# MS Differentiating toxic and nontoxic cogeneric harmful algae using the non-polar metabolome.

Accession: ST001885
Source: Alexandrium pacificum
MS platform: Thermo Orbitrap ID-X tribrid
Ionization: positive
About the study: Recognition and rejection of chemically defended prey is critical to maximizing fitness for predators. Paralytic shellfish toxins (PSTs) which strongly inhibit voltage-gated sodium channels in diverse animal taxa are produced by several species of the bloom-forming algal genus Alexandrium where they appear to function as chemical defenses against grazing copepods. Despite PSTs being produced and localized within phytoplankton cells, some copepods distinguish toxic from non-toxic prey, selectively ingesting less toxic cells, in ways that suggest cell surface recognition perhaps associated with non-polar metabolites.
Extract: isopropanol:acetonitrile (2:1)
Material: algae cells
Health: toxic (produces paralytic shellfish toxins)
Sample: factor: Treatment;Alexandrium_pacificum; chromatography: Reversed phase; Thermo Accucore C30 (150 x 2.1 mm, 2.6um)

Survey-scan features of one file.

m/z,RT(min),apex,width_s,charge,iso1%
802.479,2.49,7.0e5,3,1,43
409.452,2.49,6.2e5,3,1,37
920.688,2.49,5.1e5,3,-,-
764.487,2.50,3.3e6,4,1,51
554.463,2.50,2.5e6,3,1,34
804.562,2.50,1.8e6,7,1,52
700.478,2.50,1.7e6,4,1,57
728.510,2.50,1.7e6,6,1,54
656.452,2.50,1.3e6,6,1,52
661.408,2.50,6.8e5,6,1,45
642.494,2.50,6.8e5,4,1,43
784.573,2.50,6.7e5,4,1,61
520.421,2.50,6.6e5,4,-,-
684.484,2.50,6.6e5,7,-,-
450.379,2.50,5.8e5,3,-,-
757.421,2.50,5.4e5,3,1,47
760.536,2.50,5.4e5,4,1,49
614.463,2.50,5.3e5,4,1,42
816.541,2.50,4.7e5,3,1,55
652.500,2.51,2.9e6,3,1,35
886.583,2.51,1.8e6,4,1,56
770.557,2.51,1.2e6,3,1,37
606.440,2.51,1.0e6,9,1,43
705.434,2.51,9.0e5,3,1,45
876.662,2.51,8.6e5,3,1,47
470.420,2.51,8.0e5,7,-,-
619.418,2.51,7.6e5,5,1,30
484.436,2.51,6.7e5,8,1,29
638.442,2.51,6.6e5,9,-,-
844.594,2.51,5.3e5,5,1,54
244.191,2.51,5.2e5,8,-,-
409.329,2.52,3.3e6,3,1,23
510.436,2.52,3.2e6,3,1,23
431.384,2.52,2.9e6,8,-,-
404.373,2.52,1.3e6,3,1,22
788.567,2.52,1.2e6,6,1,55
786.552,2.52,8.1e5,4,1,44
756.541,2.52,7.6e5,3,-,-
496.473,2.52,6.0e5,9,-,-
640.457,2.52,5.9e5,8,-,-
